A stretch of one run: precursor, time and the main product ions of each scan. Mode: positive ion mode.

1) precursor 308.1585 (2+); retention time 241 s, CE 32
Abundant (above 30% of base peak) at m/z 197.1284 130.0501 84.0444.
Less abundant (10-30%) at m/z 341.1793 323.1722 313.1871 282.1284 254.1500 241.0833 210.0882 169.1335 147.0770 141.0663 112.1122 102.0549 101.0707 86.0965.
Low abundance (below 10%) at m/z 56.0497.

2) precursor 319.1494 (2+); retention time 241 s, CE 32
Abundant (above 30% of base peak) at m/z 110.0715 86.0965.
Less abundant (10-30%) at m/z 524.2068 301.1294 206.0836 205.0803 156.0770.
Low abundance (below 10%) at m/z 441.1707 273.1337 262.6082 253.1709 197.1303 169.1342 138.0667 136.0767 112.1120 87.0999 84.0808.

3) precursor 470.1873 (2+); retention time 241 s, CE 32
Abundant (above 30% of base peak) at m/z 448.1917 187.1434 185.0920.
Less abundant (10-30%) at m/z 448.6917 129.1028 110.0717 84.0811 84.0445 70.0653.
Low abundance (below 10%) at m/z 683.2972 555.9146 555.5823 435.2231 213.0866 102.0555 101.0708 86.0961 72.0807.

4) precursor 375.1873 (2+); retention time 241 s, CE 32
Abundant (above 30% of base peak) at m/z 491.2433 231.1350 129.1020 110.0718 86.0965 84.0810.
Less abundant (10-30%) at m/z 259.1302 258.1077 216.1373 185.1279 156.0763 154.0502 84.0443.
Low abundance (below 10%) at m/z 350.2379 232.1368 147.0765 130.0502 118.0504.

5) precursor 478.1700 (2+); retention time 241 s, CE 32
Abundant (above 30% of base peak) at m/z 456.6705 456.1749 398.6638 110.0714.
Less abundant (10-30%) at m/z 447.1692 389.6578 185.0940 129.1019 101.0715 84.0807 84.0446 72.0807.
Low abundance (below 10%) at m/z 390.1523 226.1020 195.0865 102.0555 86.0964 70.0652.

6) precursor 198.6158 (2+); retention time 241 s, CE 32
Abundant (above 30% of base peak) at m/z 184.9697 168.9738 74.0967.
Less abundant (10-30%) at m/z 174.9783 152.9698 144.9978 106.9633 100.0750.
Low abundance (below 10%) at m/z 188.9239 166.9574 158.9775 156.0772 153.1015 134.9588 111.1171 104.9487 84.9595 69.0703.

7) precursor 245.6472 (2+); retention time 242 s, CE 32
Abundant (above 30% of base peak) at m/z 240.1338 129.1024 84.0445 74.0601.
Less abundant (10-30%) at m/z 389.2408 371.2277 260.1974 236.6437 222.1232 86.0968 84.0807 56.0498.
Low abundance (below 10%) at m/z 258.1450 245.6498 243.1731 203.1037 147.1131 132.1027.

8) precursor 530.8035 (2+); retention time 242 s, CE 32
Abundant (above 30% of base peak) at m/z 530.8039 129.1023 84.0808.
Less abundant (10-30%) at m/z 589.3312 490.2619 472.2758 415.7587 203.1024 186.1238.
Low abundance (below 10%) at m/z 702.4150 419.2247 257.1604 240.1333 234.1090 231.0969 147.0767 140.0700 130.0504.

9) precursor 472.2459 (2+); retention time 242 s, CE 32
Abundant (above 30% of base peak) at m/z 370.7057 129.1024 126.0551 84.0445.
Less abundant (10-30%) at m/z 740.4067 371.2087 266.1241 155.0930 110.0715 84.0808.
Low abundance (below 10%) at m/z 741.4103 454.2632 412.2293 359.1908 249.0973 204.0874 203.1024 86.0963.

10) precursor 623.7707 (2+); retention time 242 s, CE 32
Abundant (above 30% of base peak) at m/z 602.2745 601.7770 242.1136 131.0816 110.0718.
Less abundant (10-30%) at m/z 961.4408 276.1549 214.1187 129.1022.
Low abundance (below 10%) at m/z 633.2972 593.2693 586.7704 313.1509 195.0876 181.0615 167.0938 155.0801 101.0710.

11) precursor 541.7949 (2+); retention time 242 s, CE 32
Abundant (above 30% of base peak) at m/z 541.7949.
Less abundant (10-30%) at m/z 724.4028 129.1024 84.0809.
Low abundance (below 10%) at m/z 852.4896 725.3984 611.3134 533.2821 512.2432 491.2933 426.7499 240.1335 231.0991 203.1029 147.0770 140.0708 130.0498 84.0445.

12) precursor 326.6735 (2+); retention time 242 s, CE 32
Abundant (above 30% of base peak) at m/z 317.6686 308.6617 241.1548 203.1031 86.0963 84.0446 74.0599.
Less abundant (10-30%) at m/z 467.2446 386.2263 338.2076 318.1688 231.0989 210.1122 140.0702 129.1021 110.0722 84.0808 56.0500.

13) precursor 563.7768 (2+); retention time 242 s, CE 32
Abundant (above 30% of base peak) at m/z 563.7770.
Low abundance (below 10%) at m/z 1104.5819 874.4709 844.4686 555.2728 554.7736 549.2711 548.7709 542.2670 541.7635 527.2600 526.7578 508.3198 449.2290 448.7290 191.0404 129.1024 110.0717.

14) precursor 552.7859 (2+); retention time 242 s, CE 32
Abundant (above 30% of base peak) at m/z 552.7855.
Low abundance (below 10%) at m/z 1083.5886 1082.5859 954.5255 852.4869 544.2690 543.7674 531.2756 530.7734 530.2704 509.2856 488.7520 406.1347 129.1020 129.0672 110.0716 84.0807 84.0446.

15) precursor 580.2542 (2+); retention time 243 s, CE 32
Abundant (above 30% of base peak) at m/z 558.7571 558.2581 557.7225 549.7443 226.1178 129.1013 110.0724 86.0964 84.0806.
Less abundant (10-30%) at m/z 550.2413 549.2415 276.1554 198.1241 181.0962 136.0762 127.0861 101.0706 84.0442.

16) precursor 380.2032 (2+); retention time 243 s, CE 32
Abundant (above 30% of base peak) at m/z 240.1338 172.0717 129.1024 88.0394 87.0554 84.0809 72.0809.
Less abundant (10-30%) at m/z 489.2722 472.2423 371.1997 361.2074 271.1392 239.1511 226.1181 209.0923 144.0771 127.0505 84.0444.

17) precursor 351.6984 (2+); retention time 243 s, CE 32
Abundant (above 30% of base peak) at m/z 351.6982 295.1562.
Less abundant (10-30%) at m/z 342.6923 286.1504 102.0549 86.0964 84.0446.
Low abundance (below 10%) at m/z 343.1906 313.1672 295.6582 287.1812 286.6443 230.6354 222.6558 175.1186 166.1146 112.0877 70.0652.

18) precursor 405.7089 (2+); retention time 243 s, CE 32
Abundant (above 30% of base peak) at m/z 383.7139 164.0819 129.1021 86.0965.
Less abundant (10-30%) at m/z 521.2822 384.2143 382.7071 375.1997 327.1729 318.6601 318.1670 309.6509 292.1405 147.0553 136.0874 110.0715 87.0554 84.0807.

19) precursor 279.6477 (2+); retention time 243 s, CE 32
Abundant (above 30% of base peak) at m/z 279.6480 239.1501 215.1243 102.0551 98.0966 84.0444.
Less abundant (10-30%) at m/z 433.2032 270.6434 262.1062 261.1524 234.1107 192.1247 149.0232 148.0600 130.0495 112.0868 72.0808 70.0650.

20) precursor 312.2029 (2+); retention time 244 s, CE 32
Abundant (above 30% of base peak) at m/z 467.2510 338.2080 312.2074 302.6625 203.1030 156.0770 110.0724 86.0966 84.0444 74.0601.
Less abundant (10-30%) at m/z 336.1552 319.1299 303.1641 299.0619 293.6588 225.1236 84.0807 56.0497.

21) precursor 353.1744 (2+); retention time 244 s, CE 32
Abundant (above 30% of base peak) at m/z 308.1792 129.1022 110.0717 88.0394 86.0964 84.0806.
Less abundant (10-30%) at m/z 343.6939 341.9556 335.1904 296.1583 287.6269 222.6548 175.0708 156.0781 132.1020 84.0444 72.0812 70.0652.

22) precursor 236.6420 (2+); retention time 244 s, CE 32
Abundant (above 30% of base peak) at m/z 223.0635.
Less abundant (10-30%) at m/z 240.1337 222.9754 207.0703 129.1023 84.0807 84.0443 73.0469 56.0500.
Low abundance (below 10%) at m/z 255.0904 225.0788 207.0321 206.9799 136.0757 107.0527 86.0960 59.2728 59.2654.

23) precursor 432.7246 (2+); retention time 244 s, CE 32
Abundant (above 30% of base peak) at m/z 432.7256 372.7040.
Less abundant (10-30%) at m/z 423.7207 414.7147 387.7094 373.2039 343.1856 314.1852 287.1812 222.6550 201.1229 173.1287 129.1022 110.0716 86.0965 84.0809 84.0444 70.0652.

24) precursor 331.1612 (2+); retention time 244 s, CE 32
Abundant (above 30% of base peak) at m/z 496.2511 397.1823 367.2087 183.1131 110.0718 102.0550 84.0444 72.0810 70.0653.
Less abundant (10-30%) at m/z 468.2577 433.2065 157.1098 148.0607 130.0504 129.1024 112.0876 86.0967 84.0809.

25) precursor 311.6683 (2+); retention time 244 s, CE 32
Abundant (above 30% of base peak) at m/z 467.2495 338.2075 302.6630 293.6579 203.1026 84.0444 74.0601.
Less abundant (10-30%) at m/z 449.2414 336.1556 319.1285 303.1653 284.6512 231.0975 225.1234 136.0754 86.0965 84.0809 56.0498.

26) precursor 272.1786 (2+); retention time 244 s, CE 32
Abundant (above 30% of base peak) at m/z 535.7676 272.1805 258.9034 231.8740 129.1018 110.0723 86.0964 84.0807 84.0444 74.0603 72.0810.
Less abundant (10-30%) at m/z 464.7924 191.7361 86.1590 54.5874.

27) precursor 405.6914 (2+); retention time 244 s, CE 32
Abundant (above 30% of base peak) at m/z 383.7126 382.7037 164.0818 129.1026 110.0714 86.0966 84.0807.
Less abundant (10-30%) at m/z 521.2817 384.2154 375.1977 327.1715 309.6521 292.1379 229.1173 201.1230 156.0767 147.0566 87.0554.

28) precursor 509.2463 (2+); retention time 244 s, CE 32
Abundant (above 30% of base peak) at m/z 156.0768 129.1022 110.0715 84.0808.
Less abundant (10-30%) at m/z 491.2610 490.9330 487.2535 463.2566 462.9278 186.0878 158.0932 86.0960 84.0446.
Low abundance (below 10%) at m/z 484.9311 187.1443 101.0711 88.0391 72.0806.

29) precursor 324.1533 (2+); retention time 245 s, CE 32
Abundant (above 30% of base peak) at m/z 433.2047 187.1079.
Less abundant (10-30%) at m/z 434.2057 415.1924 148.0604 142.0864 130.0499 127.0865 110.0711 102.0547 88.0391 84.0444 72.0806 70.0653.
Low abundance (below 10%) at m/z 416.1846 241.1319 215.1010 112.0866.

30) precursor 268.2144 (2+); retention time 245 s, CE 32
Abundant (above 30% of base peak) at m/z 268.2143 259.7013 112.1121.
Less abundant (10-30%) at m/z 407.2901 260.2030 250.6960 213.1618 84.0808 58.0654.
Low abundance (below 10%) at m/z 478.3665 408.2944 389.2800 317.2094 259.2113 251.1976 222.1668 205.1222 98.0965.

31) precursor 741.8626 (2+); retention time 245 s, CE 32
Abundant (above 30% of base peak) at m/z 741.8664 635.2966 634.7972 187.1442.
Less abundant (10-30%) at m/z 1268.5907 110.0714.
Low abundance (below 10%) at m/z 1269.5845 626.2878 625.7909 590.2749 570.2940 295.1386 218.1499 216.0995 215.1387 157.0969 142.1228 129.1023.

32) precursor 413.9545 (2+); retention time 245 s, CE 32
Abundant (above 30% of base peak) at m/z 474.5936 201.1236 129.1026 110.0713 86.0964.
Less abundant (10-30%) at m/z 474.9319 229.1188 183.1141 156.0768 141.1031 88.0396 84.0809.
Low abundance (below 10%) at m/z 436.5829 390.2017 302.7826 202.1269 158.0924 70.0290.

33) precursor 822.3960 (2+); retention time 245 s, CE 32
Abundant (above 30% of base peak) at m/z 822.4081 814.3954 813.8946 801.3845 800.8890 778.8888 718.2647 156.0773 129.1025.
Less abundant (10-30%) at m/z 804.8942 800.3947 792.3898 791.8879 778.3906 763.3763 690.2704 445.1275 201.1240.

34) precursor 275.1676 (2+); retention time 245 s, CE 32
Abundant (above 30% of base peak) at m/z 275.1637 252.1649 225.1236 129.1023 84.0809.
Less abundant (10-30%) at m/z 252.6669 243.1574 212.1281 130.0865 129.0549 110.0717.
Low abundance (below 10%) at m/z 266.1620 243.6577 234.6523 234.1549 197.1285 179.1165 59.0495.

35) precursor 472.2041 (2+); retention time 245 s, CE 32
Abundant (above 30% of base peak) at m/z 472.2062 463.6904 454.2791 357.6694 129.1021 110.0715.
Less abundant (10-30%) at m/z 577.2732 464.1931 462.2468 420.1750 358.1704 253.0930 205.0969 175.1189 88.0391 87.0555 84.0809 70.0652.

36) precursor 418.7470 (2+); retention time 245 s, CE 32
Abundant (above 30% of base peak) at m/z 201.1238 129.1022 110.0716 86.0965 84.0808.
Less abundant (10-30%) at m/z 156.0770 88.0393.
Low abundance (below 10%) at m/z 414.2048 356.5414 266.1615 202.1270 157.1323 156.1018 141.1021 111.0744 87.0551 84.0447 70.0653.

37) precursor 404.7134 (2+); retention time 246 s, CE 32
Abundant (above 30% of base peak) at m/z 201.1237 156.0769 129.1026 110.0715 88.0396 86.0965 84.0810.
Less abundant (10-30%) at m/z 438.5642 438.2288 432.5619 400.2097 183.1140 141.1018 87.0553.
Low abundance (below 10%) at m/z 432.8881 158.0921 141.0658 84.0444.

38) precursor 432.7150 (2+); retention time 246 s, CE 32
Abundant (above 30% of base peak) at m/z 424.2292 423.7188 414.7099 388.2146 387.7070 372.7031 343.1857 314.1836 287.1808 286.6415 222.6560 201.1233 129.1021 110.0717 86.0965 84.0809 84.0442 70.0653.

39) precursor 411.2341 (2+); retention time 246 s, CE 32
Abundant (above 30% of base peak) at m/z 201.1234 156.0768 129.1027 110.0715 86.0968 84.0808.
Less abundant (10-30%) at m/z 464.2660 364.1920 231.5817 88.0395.
Low abundance (below 10%) at m/z 411.2307 359.6296 345.6359 288.1230 183.1131 158.0923 141.1027 87.0554.

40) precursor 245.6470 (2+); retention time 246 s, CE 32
Abundant (above 30% of base peak) at m/z 240.1340 129.1023 84.0444 74.0600 56.0498.
Less abundant (10-30%) at m/z 389.2399 371.2289 260.1971 222.1245 86.0964 84.0808.
Low abundance (below 10%) at m/z 258.1447 245.6492 236.6440 203.1034 183.9113 147.1131 113.0352.

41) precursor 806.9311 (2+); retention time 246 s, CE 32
Abundant (above 30% of base peak) at m/z 806.9268.
Less abundant (10-30%) at m/z 156.0769.
Low abundance (below 10%) at m/z 1086.5803 949.5200 821.4308 798.4266 749.4198 738.8932 738.4037 729.8917 729.4026 414.1963 343.1602 267.1075 249.0990 229.1185 201.1232 129.1024.

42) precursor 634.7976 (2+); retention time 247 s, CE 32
Abundant (above 30% of base peak) at m/z 634.7975.
Less abundant (10-30%) at m/z 129.1022 110.0715.
Low abundance (below 10%) at m/z 626.2870 625.7936 590.7738 590.2737 586.2712 570.2929 433.2425 295.1401 258.1070 218.1501 216.0982 185.0921 157.0974 105.0661 101.0710.

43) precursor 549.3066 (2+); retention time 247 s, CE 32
Abundant (above 30% of base peak) at m/z 549.3060 129.1023.
Less abundant (10-30%) at m/z 203.1031 201.1240 156.0770 110.0714 84.0808.
Low abundance (below 10%) at m/z 543.5925 543.2709 542.9326 534.9316 534.5944 534.2620 529.3100 240.1346 222.1237 187.1445 86.0966.

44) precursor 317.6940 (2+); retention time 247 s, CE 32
Abundant (above 30% of base peak) at m/z 317.6943 286.1785 241.1072 115.0753 86.0965 85.0285 84.0809.
Less abundant (10-30%) at m/z 308.6894 286.6794 263.1742 255.1791 228.1343 156.0771 145.0490 130.0866 110.0716 97.0649 60.0811.

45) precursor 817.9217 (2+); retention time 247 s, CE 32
Abundant (above 30% of base peak) at m/z 817.9171.
Less abundant (10-30%) at m/z 749.8853 749.3963.
Low abundance (below 10%) at m/z 809.9249 809.4141 808.9307 760.9055 760.4115 750.3730 741.3628 740.8801 740.3961 727.3774 692.3810 691.8811 676.8481 676.3571 618.8470.

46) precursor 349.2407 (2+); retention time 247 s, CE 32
Abundant (above 30% of base peak) at m/z 504.3769 340.2341 331.2332 280.2135 221.1568 212.1548 176.0914 110.0716 98.0966 84.0807.
Less abundant (10-30%) at m/z 459.3176 349.2389 340.7410 280.7158 273.2105 158.0813 112.1126 98.0839.

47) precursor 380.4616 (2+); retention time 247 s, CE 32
Abundant (above 30% of base peak) at m/z 436.1773 187.1440 129.1020 110.0714 86.0964 84.0806 84.0447 70.0652.
Less abundant (10-30%) at m/z 605.2427 430.1843 423.6494 354.1512 247.1058 143.1180 142.1230 101.0710 74.0596 60.0443.

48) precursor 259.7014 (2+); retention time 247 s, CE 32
Abundant (above 30% of base peak) at m/z 259.7014 250.6967 242.1400 214.1433 112.1123 84.0808.
Less abundant (10-30%) at m/z 407.2840 251.1980 213.1618 145.0730 129.1025 86.0960.
Low abundance (below 10%) at m/z 389.2805 304.1600 243.1696 227.9380 183.9126 84.0438.

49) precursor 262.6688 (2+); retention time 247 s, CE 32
Abundant (above 30% of base peak) at m/z 262.6680 206.1259 147.0432 114.0551 110.0716 84.0805 70.0652.
Less abundant (10-30%) at m/z 387.2759 274.1903 248.9697 248.8993 234.1145 182.0808 174.9000 129.1019 108.0444 84.9597.
Low abundance (below 10%) at m/z 220.9091.

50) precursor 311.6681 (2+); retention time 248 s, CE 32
Abundant (above 30% of base peak) at m/z 302.6642 182.0805 148.0812 147.0765 137.0796 136.0759 130.0500 129.1020 86.0970 84.0808 84.0446 74.0603 70.0652.
Less abundant (10-30%) at m/z 338.2103 293.6583 293.1183 284.6523 165.0547.

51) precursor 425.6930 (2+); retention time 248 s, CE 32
Abundant (above 30% of base peak) at m/z 647.3002 126.0551 110.0715 84.0444.
Less abundant (10-30%) at m/z 648.3008 532.2753 425.6950 209.1398 204.0881 201.1227 156.0773.
Low abundance (below 10%) at m/z 237.1352 187.1084 164.1189 129.1028 86.0964 84.0810 70.0652.

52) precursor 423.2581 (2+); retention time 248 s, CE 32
Abundant (above 30% of base peak) at m/z 423.2604 129.1024 110.0715 84.0809 70.0652.
Less abundant (10-30%) at m/z 586.2758 216.0980 203.1035 201.1230 157.0971 105.0659 101.0711 86.0962 84.0445 60.0446.
Low abundance (below 10%) at m/z 275.1733 204.1362 147.1129.

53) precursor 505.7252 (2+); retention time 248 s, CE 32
Abundant (above 30% of base peak) at m/z 136.0758.
Less abundant (10-30%) at m/z 505.7260 262.1396 221.0923 129.1024.
Low abundance (below 10%) at m/z 847.3803 661.3158 373.1724 240.1342 239.1500 193.0975 148.0760 119.0493 102.0550 91.0543 84.0808 84.0445 72.0809.

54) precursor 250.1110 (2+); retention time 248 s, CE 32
Abundant (above 30% of base peak) at m/z 332.0995 308.0964 253.0941 232.0764 206.9815 110.0716 88.0393 86.0964 84.0807 69.0703.
Less abundant (10-30%) at m/z 269.1606 236.9930 155.8623 84.0445 80.8087.

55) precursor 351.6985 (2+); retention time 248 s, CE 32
Abundant (above 30% of base peak) at m/z 351.6984 295.1564 84.0444.
Less abundant (10-30%) at m/z 342.6938 295.6583 287.1803 286.1497 110.0716 102.0550 86.0965 70.0653.
Low abundance (below 10%) at m/z 343.1887 313.1677 286.6464 222.6552 129.1020 126.0560 84.0808.

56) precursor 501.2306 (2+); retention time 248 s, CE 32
Abundant (above 30% of base peak) at m/z 798.3759 164.0828 136.0744 126.0553 110.0714 84.0445.
Less abundant (10-30%) at m/z 799.3668 489.4759 485.2196 182.0818 165.0558 156.0782 153.0669 129.1022 101.0708 84.0809 72.0812 70.0653.

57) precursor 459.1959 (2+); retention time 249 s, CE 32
Abundant (above 30% of base peak) at m/z 129.1024 110.0715.
Less abundant (10-30%) at m/z 452.2232 437.2215 436.7221 262.1402 229.0824 185.0923 156.0768 147.0763 130.0498 102.0549 101.0713 86.0964 84.0808 84.0444 72.0808.
Low abundance (below 10%) at m/z 240.1344.

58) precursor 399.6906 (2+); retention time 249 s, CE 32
Abundant (above 30% of base peak) at m/z 455.5931 201.1231 156.0779 129.1031 110.0715 86.0963.
Less abundant (10-30%) at m/z 569.0302 449.9140 392.0684 379.9643 202.1267 141.1031 136.0796 125.8701 88.0394 87.0987 84.0810 56.4930.

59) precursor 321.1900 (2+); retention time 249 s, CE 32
Abundant (above 30% of base peak) at m/z 145.0494 129.1024 99.0807 86.0316 85.0285.
Less abundant (10-30%) at m/z 402.2433 289.1593 215.9953 146.0533 110.0710 100.0837 96.0892 95.0857 84.0807 84.0445 82.0735 81.0700 60.0811.

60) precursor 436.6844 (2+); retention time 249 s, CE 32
Abundant (above 30% of base peak) at m/z 110.0716.
Less abundant (10-30%) at m/z 351.1747 232.6242 231.1124 230.1266 201.1250 136.0779 129.1024 120.0809 86.0966 84.0806 84.0448 70.0652.
Low abundance (below 10%) at m/z 319.1443 258.1266 235.1196 182.0817 83.0607.

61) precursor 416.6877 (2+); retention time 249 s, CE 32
Abundant (above 30% of base peak) at m/z 236.0918 213.1601 204.0980 187.0712 185.1653 133.0609 110.0715 86.0965 84.0444.
Less abundant (10-30%) at m/z 284.1949 201.1229 164.0816 136.0870 129.1023 126.0542 88.0393 84.0810 72.0809.

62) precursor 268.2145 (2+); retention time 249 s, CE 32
Abundant (above 30% of base peak) at m/z 268.2146 260.2020 259.7013 112.1122.
Less abundant (10-30%) at m/z 407.2924 250.6960 213.1608 156.0769 84.0809 58.0655.
Low abundance (below 10%) at m/z 478.3648 351.6971 259.2099 251.1977 222.1667 205.1217 110.0713 84.0439.

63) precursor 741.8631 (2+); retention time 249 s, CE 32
Abundant (above 30% of base peak) at m/z 741.8665 635.2974 634.7972 187.1442.
Less abundant (10-30%) at m/z 1268.5905 129.1024.
Low abundance (below 10%) at m/z 1269.5862 629.7884 625.7984 590.2737 445.2440 295.1402 218.1496 216.0983 215.1393 185.0925 157.0969 110.0713.

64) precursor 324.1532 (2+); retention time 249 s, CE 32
Abundant (above 30% of base peak) at m/z 433.2052 187.1078 110.0714.
Less abundant (10-30%) at m/z 516.3391 415.1979 315.1885 219.8629 148.0592 142.0873 130.0497 127.0873 112.0866 102.0551 88.0393 84.0800 84.0442 72.0806 70.0655.

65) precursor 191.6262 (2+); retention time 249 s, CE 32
Abundant (above 30% of base peak) at m/z 156.0770 110.0713 86.0964.
Less abundant (10-30%) at m/z 269.1611 251.1513.
Low abundance (below 10%) at m/z 234.1244 223.1568 178.1350 177.9580 166.0612 159.9469 157.0806 145.9669 144.9601 141.9356 127.9561.

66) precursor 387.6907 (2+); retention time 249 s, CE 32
Abundant (above 30% of base peak) at m/z 132.1020 86.0965.
Less abundant (10-30%) at m/z 643.2806 528.2521 400.1952 271.1505 254.1245 247.1301 88.0394 87.0554 84.0445.
Low abundance (below 10%) at m/z 626.2413 417.2234 322.1440 313.6299 212.1037 201.1230 195.0798.

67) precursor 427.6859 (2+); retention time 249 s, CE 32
Abundant (above 30% of base peak) at m/z 416.6967 416.4459 405.6911 156.0769 136.0872 110.0716.
Less abundant (10-30%) at m/z 416.9458 412.1888 406.1913 378.1782 335.1685 263.1503 213.1231 164.0817 95.0606 88.0392 84.0445 72.0809.

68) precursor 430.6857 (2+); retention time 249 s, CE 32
Abundant (above 30% of base peak) at m/z 480.9292 201.1234 156.0771 129.1024 110.0717 88.0394 86.0966 84.0810.
Less abundant (10-30%) at m/z 475.2500 442.9117 373.1723 262.1392 240.1342 158.0927 154.0500 101.0710 84.0446 72.0809.

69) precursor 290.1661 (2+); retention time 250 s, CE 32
Abundant (above 30% of base peak) at m/z 116.0707 110.0715 70.0652.
Less abundant (10-30%) at m/z 290.1618 86.0964.
Low abundance (below 10%) at m/z 510.2659 464.2605 395.2041 367.2068 276.0748 258.0665 244.1199 235.1192 218.6362 156.0774 150.0668 99.0918 71.0687.

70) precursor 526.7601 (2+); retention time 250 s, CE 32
Abundant (above 30% of base peak) at m/z 512.5715 512.2385 164.0820 136.0871 110.0714.
Less abundant (10-30%) at m/z 512.9036 505.2664 504.7658 129.1024 95.0604 84.0809.
Low abundance (below 10%) at m/z 720.3627 506.5662 506.2374 477.2228 429.2160 378.1787 263.1504.

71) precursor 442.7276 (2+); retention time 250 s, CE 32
Abundant (above 30% of base peak) at m/z 437.5410 437.2090 436.8795 231.1129 120.0808 110.0714 70.0653.
Less abundant (10-30%) at m/z 526.2582 351.1748 319.1414 235.1196 232.6239 230.1280 186.0921 136.0758 129.1019 84.0809 84.0448.

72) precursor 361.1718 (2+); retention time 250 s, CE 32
Abundant (above 30% of base peak) at m/z 518.2592 201.1236 180.0766 152.0829 126.0553 110.0715 84.0446.
Less abundant (10-30%) at m/z 593.1800 403.2307 343.1555 302.7738 291.1595 204.0928 133.0613 129.1029 86.0962 84.0808 70.0656.

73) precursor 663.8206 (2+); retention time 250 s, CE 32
Abundant (above 30% of base peak) at m/z 663.8222 655.8097 655.3110 654.8167 526.2583 110.0715.
Less abundant (10-30%) at m/z 1051.4983 817.3979 526.7571 319.1408 258.1228 248.1403 235.1193 231.1129 230.1284 207.1238 186.0914 120.0812.

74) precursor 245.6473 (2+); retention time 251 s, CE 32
Abundant (above 30% of base peak) at m/z 240.1345 129.1023 84.0444 74.0601.
Less abundant (10-30%) at m/z 389.2425 371.2281 260.1995 183.9118 113.0346 86.0964 84.0810 56.0498.
Low abundance (below 10%) at m/z 258.1454 245.6479 241.1397 236.6445 222.1243 203.1034.

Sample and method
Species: Homo sapiens
Mass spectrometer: Thermo Q Exactive HF-X Orbitrap
Birth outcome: Not-live birth
Material: seminal plasma
Clinical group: low semen quality
Run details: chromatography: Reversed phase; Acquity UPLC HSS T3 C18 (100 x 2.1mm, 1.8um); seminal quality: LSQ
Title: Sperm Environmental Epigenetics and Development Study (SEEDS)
